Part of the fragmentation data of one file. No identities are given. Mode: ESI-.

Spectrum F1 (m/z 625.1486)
271.0259/21.5
299.0195/100.0
301.0355/13.0
462.0765/7.6

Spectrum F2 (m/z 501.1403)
119.0522/100.0
132.0222/51.0
134.0381/11.7
145.0306/12.9
160.0176/71.4
163.0406/21.8
175.0416/23.4
177.0565/12.6
193.0523/6.2
255.0338/32.4
269.0400/8.5
283.0253/17.4
284.0407/31.6
297.0405/18.7

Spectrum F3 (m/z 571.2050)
113.0148/15.3
121.0277/28.7
125.0243/26.8
135.0139/15.3
139.0372/45.5
141.0194/79.5
151.0003/20.2
153.0583/36.4
181.0682/38.0
183.0272/29.0
201.0769/16.8
223.0995/26.5
225.0337/100.0
283.1170/64.4

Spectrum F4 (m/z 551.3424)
165.1293/20.9
183.1400/100.0
197.1583/3.7
227.1298/7.4
389.1119/10.3

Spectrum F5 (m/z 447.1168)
107.0150/6.2
108.0229/74.5
109.0585/4.4
114.9586/6.0
135.0383/4.3
149.0964/9.0
152.0169/100.0
153.0998/7.0
160.0457/4.4
225.0659/4.7
227.0341/7.2
247.0837/4.1
257.0446/9.2
259.0704/10.0

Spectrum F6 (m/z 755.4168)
160.0164/2.5
175.0428/2.9
227.0352/8.0
243.0382/2.2
255.0310/26.8
271.0261/3.5
284.0333/100.0
299.0228/16.1
314.0425/20.4

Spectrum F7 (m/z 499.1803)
113.0231/11.9
115.0054/9.3
155.0011/20.2
183.1400/12.6
201.0996/31.2
203.1060/75.3
205.1224/100.0
223.1441/11.4
231.1001/11.7
249.0613/57.0
249.1055/12.2
255.0309/16.3
267.0871/14.7
283.0220/15.5

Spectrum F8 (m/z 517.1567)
119.0516/100.0
129.0246/3.3
133.0368/3.0
145.0339/8.2
149.0531/2.9
152.0109/5.7
153.0190/2.3
163.0376/55.6
191.0668/4.8
203.0847/2.4
209.0672/6.0

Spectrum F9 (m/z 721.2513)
119.0500/52.6
133.0358/21.4
135.0460/36.3
163.0419/94.3
177.0585/42.0
179.0358/42.7
195.0516/100.0
201.0144/86.6
215.0384/72.2
221.0433/64.3
243.0365/30.6
251.0543/21.6
361.0496/30.0
379.0748/33.2

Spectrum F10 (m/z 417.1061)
108.0232/66.7
121.0255/2.5
125.0259/6.1
148.0480/2.3
149.0377/3.2
151.0419/3.3
152.0116/100.0
153.0239/2.0

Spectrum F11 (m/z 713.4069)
165.0197/5.4
254.0603/2.1
255.0309/8.5
269.0468/4.4
271.0623/4.0
283.0275/46.5
298.0499/100.0
306.0140/11.0
315.0523/2.2
320.0331/7.3
321.0387/90.4

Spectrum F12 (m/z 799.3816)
149.0279/2.1
165.0206/5.2
175.0399/3.1
205.0634/2.5
255.0302/8.6
271.0614/6.8
283.0251/50.8
298.0487/100.0
299.0559/44.8

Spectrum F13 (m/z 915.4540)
165.0206/7.8
190.0279/3.1
205.0549/5.7
223.0645/2.0
255.0650/2.7
271.0621/9.4
283.0278/5.2
284.0307/9.4
298.0479/21.4
299.0560/100.0
353.0892/2.6
367.1082/2.4
503.1333/14.1

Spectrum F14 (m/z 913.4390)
117.0350/2.2
134.0381/52.3
149.0626/8.8
151.0414/5.6
160.0222/4.0
175.0405/6.5
178.0309/4.9
193.0520/100.0
300.0261/2.0
339.1314/3.4
357.1340/11.0

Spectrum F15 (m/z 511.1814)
121.0323/100.0
125.0194/34.6
317.7413/2.6
366.2219/2.1

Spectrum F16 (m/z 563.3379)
132.0217/27.8
134.0372/7.1
160.0169/100.0
175.0399/79.6
193.0536/4.4
271.0268/2.3
299.0225/3.9

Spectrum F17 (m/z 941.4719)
134.0362/4.4
205.1177/5.2
217.0621/5.5
255.0320/6.1
283.0233/11.7
284.0302/12.8
298.0446/27.4
299.0560/100.0
300.0337/14.6
321.0328/5.9
323.0242/5.2
329.0659/5.3
337.0320/8.5
461.1100/20.7

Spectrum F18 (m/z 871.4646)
165.0191/2.0
271.0221/4.3
299.0193/27.9
314.0430/100.0
651.1588/7.3

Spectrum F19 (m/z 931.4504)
133.0275/2.6
134.0420/4.9
150.9961/3.4
161.0299/2.5
175.0442/4.0
179.0396/2.4
193.0530/2.7
227.0349/4.5
255.0307/19.7
283.0266/4.9
284.0327/100.0
298.0499/14.7
314.0425/5.3
737.1781/4.9

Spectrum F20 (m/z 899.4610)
119.0504/2.0
165.0190/7.7
193.0139/2.0
271.0258/2.5
284.0325/8.0
299.0179/17.7
314.0438/61.1
315.0507/100.0
449.2745/10.4
477.0976/3.5
519.1147/19.3
795.4586/2.4
813.4584/3.6

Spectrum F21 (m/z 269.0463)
130.0481/7.3
132.0229/52.9
133.0322/100.0
135.0421/11.2
155.0511/10.9
157.0418/12.6
159.0471/16.3
180.0562/11.8
182.0399/14.1
195.0468/11.3
211.0440/9.5
223.0460/14.3
239.0306/8.0
269.0447/9.2

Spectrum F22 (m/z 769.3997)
255.0311/5.1
283.0250/52.5
298.0491/100.0

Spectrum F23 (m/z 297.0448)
148.0204/21.3
167.0534/15.9
171.0470/23.2
183.0458/38.1
195.0522/34.6
199.0424/37.7
211.0408/76.5
223.0422/28.8
227.0362/60.4
239.0361/100.0
253.0495/16.0
255.0319/46.7
267.0362/15.5
283.0244/21.6

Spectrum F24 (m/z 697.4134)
132.0209/11.0
134.0370/18.4
159.0467/6.8
160.0171/62.2
163.0359/3.6
175.0411/100.0
178.0674/8.6
192.0791/4.6
193.0510/16.9
287.2339/7.2
301.0372/4.4
329.1408/48.6
337.0955/6.6
449.2758/7.4

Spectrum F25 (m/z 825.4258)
145.0299/3.0
255.0417/3.5
283.0239/36.6
298.0555/100.0
299.0194/2.4
314.0432/5.8

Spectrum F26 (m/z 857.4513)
134.0337/2.5
160.0183/2.0
175.0423/2.9
255.0306/4.9
283.0254/41.2
298.0484/100.0

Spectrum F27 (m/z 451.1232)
110.9847/40.0
142.0259/72.9
193.9746/62.8
195.0255/100.0
430.2172/51.4

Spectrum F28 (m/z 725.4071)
119.0503/62.4
129.0192/6.6
145.0312/7.0
163.0412/60.7
165.1323/7.7
183.1399/25.0
209.0686/33.4
221.1633/8.6
227.1290/7.7
255.0301/13.3
271.0244/27.9
293.1383/7.1
300.0269/100.0
327.2194/16.7

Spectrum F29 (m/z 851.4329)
255.0328/2.8
283.0240/32.7
298.0476/100.0

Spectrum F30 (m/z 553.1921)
101.0326/3.4
121.0428/100.0
125.0226/34.9
130.0877/2.9
140.0788/3.0
189.0386/4.7
195.0829/5.9
223.1378/3.4
227.0427/5.1
255.0393/4.6
264.9441/2.6
307.1923/2.9
383.7209/4.9
429.3748/2.6

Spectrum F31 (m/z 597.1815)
101.0276/2.1
121.0309/100.0
125.0279/38.1
134.0465/2.1
300.0337/2.0

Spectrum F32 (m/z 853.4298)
175.0423/2.2
255.0306/3.8
283.0254/34.7
298.0484/100.0

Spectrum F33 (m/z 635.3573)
160.0158/34.7
163.0453/62.8
179.9544/47.1
253.1601/57.0
255.0327/38.8
284.0262/100.0
286.0558/33.9
298.0610/57.9
299.0594/96.7
339.2466/62.8
357.2535/48.8
369.2305/33.9
371.2296/53.7
456.0389/43.8

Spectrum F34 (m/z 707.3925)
113.0292/5.1
119.0507/100.0
161.0637/3.7
163.0409/90.2
171.1077/8.3
179.0645/4.2
223.1335/9.3
267.1173/4.2
283.0273/8.0
291.2072/9.1
298.0555/7.0
299.0515/16.0
309.2083/4.0
457.1352/54.9

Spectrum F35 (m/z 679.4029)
119.0518/10.7
139.0778/11.9
141.0929/51.9
157.1252/26.1
163.0449/10.7
183.1073/17.2
201.1141/100.0
355.2242/11.7
371.2603/12.3
439.3204/10.3
465.2462/26.9
480.2751/21.8
627.3587/24.1
645.3644/34.7

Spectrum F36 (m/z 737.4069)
145.0330/3.4
255.0310/7.7
283.0258/58.2
298.0493/100.0

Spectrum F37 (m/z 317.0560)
101.1108/29.2
122.9780/21.3
128.0054/16.4
134.9793/100.0
148.9924/70.6
152.9886/47.7
164.9891/51.9
190.0009/13.5
214.9893/14.7
215.7626/56.3
218.2280/15.2
225.0768/20.6
261.2867/15.4
270.3082/32.3

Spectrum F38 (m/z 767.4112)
134.0481/2.7
160.0172/2.1
175.0479/2.2
255.0457/6.5
283.0249/54.8
298.0486/100.0

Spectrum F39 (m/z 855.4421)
134.0260/2.1
255.0294/3.8
283.0252/36.2
298.0485/100.0
635.1679/2.2

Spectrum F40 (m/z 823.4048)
145.0298/2.8
255.0315/5.2
283.0253/38.8
298.0484/100.0
635.1672/2.3

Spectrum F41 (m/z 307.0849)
115.0211/20.3
149.0432/2.2
156.0371/12.1
157.0316/100.0
175.0412/5.6

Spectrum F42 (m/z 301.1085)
121.0277/95.5
125.0243/17.8
135.0522/44.0
149.0258/100.0
183.0425/31.6
197.0644/32.3
199.0426/21.1
201.0552/35.0
209.0622/20.5
211.0420/43.8
225.0542/67.7
227.0385/60.7
253.0549/34.0
256.0412/89.1

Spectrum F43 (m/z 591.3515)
148.9920/18.7
152.9886/19.9
164.9879/44.1
206.9980/21.1
225.0081/100.0
241.0026/12.5
299.0457/26.6
315.0425/12.8
371.0670/46.4
385.0876/25.8
399.0945/12.5
413.1206/13.9
427.1375/14.3
455.1759/13.7

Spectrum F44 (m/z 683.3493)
113.0292/1.2
134.0361/5.0
169.0029/1.0
179.1054/1.0
187.0907/1.2
193.0552/1.4
197.0025/1.2
239.1443/1.3
368.1960/1.2
467.3209/1.3
485.3358/2.7
507.3273/2.3
623.3307/2.5
683.3404/100.0

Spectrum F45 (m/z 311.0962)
108.0191/100.0
109.0326/52.0
112.9498/18.0
114.9820/31.5
129.0588/26.0
133.0678/27.0
135.9999/55.0
137.0305/40.5
156.9424/19.5
193.2395/50.5
215.0021/27.0
240.9184/25.5
254.7997/30.5
281.8170/18.0

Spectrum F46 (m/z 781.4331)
145.0318/3.1
255.0337/7.4
283.0257/51.3
298.0489/100.0

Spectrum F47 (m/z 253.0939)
111.2116/36.6
145.0292/57.8
145.8022/45.1
171.0468/100.0
198.0273/53.5

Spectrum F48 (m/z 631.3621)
121.0196/17.2
212.0470/19.4
241.0464/32.2
243.0582/11.5
253.0602/14.1
269.0475/59.8
285.0405/26.8
285.0911/26.5
286.0480/100.0
300.1070/12.8
301.0744/64.8
315.1307/25.6
375.0845/18.9
601.1595/9.1

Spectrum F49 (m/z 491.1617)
103.0431/4.0
131.0420/15.7
149.0470/100.0

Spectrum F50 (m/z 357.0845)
108.0183/7.1
121.0272/2.6
129.0206/8.2
132.0219/2.5
133.0318/28.2
134.0353/16.0
135.0446/100.0
149.0595/5.2
161.0234/20.1
179.0355/4.7
195.0542/8.5

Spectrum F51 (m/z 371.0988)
121.0322/5.2
133.0289/9.5
134.0373/100.0
153.0188/4.0
161.0213/5.0
193.0484/4.8

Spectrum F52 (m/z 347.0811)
116.8638/16.3
117.0374/100.0
119.0525/24.7
121.0339/11.4
131.0558/10.0
133.0323/9.4
135.0422/9.4
141.0352/23.1
172.0904/17.5
174.0419/9.4
201.0619/16.3
211.0576/8.8
216.1046/10.7
241.0931/9.0

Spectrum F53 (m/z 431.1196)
125.0246/100.0
145.0291/27.4
149.0277/13.5
152.0105/26.5
161.0608/28.9
174.0405/13.5
189.1044/12.6
196.0598/12.4
239.0762/24.5
240.0992/13.5
245.0428/16.1
246.9259/15.5
249.0733/14.1
268.0363/30.5

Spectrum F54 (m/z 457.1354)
119.0517/100.0
145.0391/3.8
152.0161/3.2
163.0416/25.6
255.0309/3.8

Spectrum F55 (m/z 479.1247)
108.0288/26.9
118.0450/39.8
119.0548/47.7
141.0335/69.0
145.0271/19.4
149.0217/24.5
151.0422/59.7
163.0383/19.4
165.0135/18.1
185.0245/100.0
199.0423/41.2
240.0789/22.7
284.0346/23.6
289.0209/17.6

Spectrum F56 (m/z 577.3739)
106.9810/8.6
122.9757/17.7
125.0248/10.7
134.9768/21.0
136.9962/4.9
148.9931/41.9
152.9891/35.9
164.9857/42.8
183.0074/11.1
206.9987/21.5
225.0082/100.0
243.0245/13.7
277.2189/45.4
299.0505/17.0

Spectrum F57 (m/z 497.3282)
125.0973/15.7
126.1022/15.2
152.9980/78.1
187.0983/10.5
197.1964/89.0
201.1112/13.5
223.2084/100.0
224.2079/24.4
225.2214/75.8
243.1532/22.7
251.1984/17.5
269.2204/18.7
295.1922/9.7
370.1505/19.0

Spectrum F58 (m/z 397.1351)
101.0274/32.3
111.0533/100.0
133.0577/77.2
179.1179/51.9
235.0935/35.4
301.1994/66.5
302.2049/30.4
349.3745/32.3
355.3959/36.1
356.0989/44.3
366.8814/34.2
369.6536/32.9
372.9908/31.6
378.9834/32.9

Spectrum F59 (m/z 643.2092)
152.9952/13.1
164.9862/16.7
225.0091/33.3
255.2318/14.6
277.2181/30.4
455.1701/14.4
496.1472/66.6
508.1813/21.9
510.1606/55.3
511.1620/100.0
512.2069/16.1
538.1500/33.6
577.2695/44.9
579.2856/17.6

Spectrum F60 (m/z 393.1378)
100.9343/19.0
116.0723/6.7
116.9276/100.0
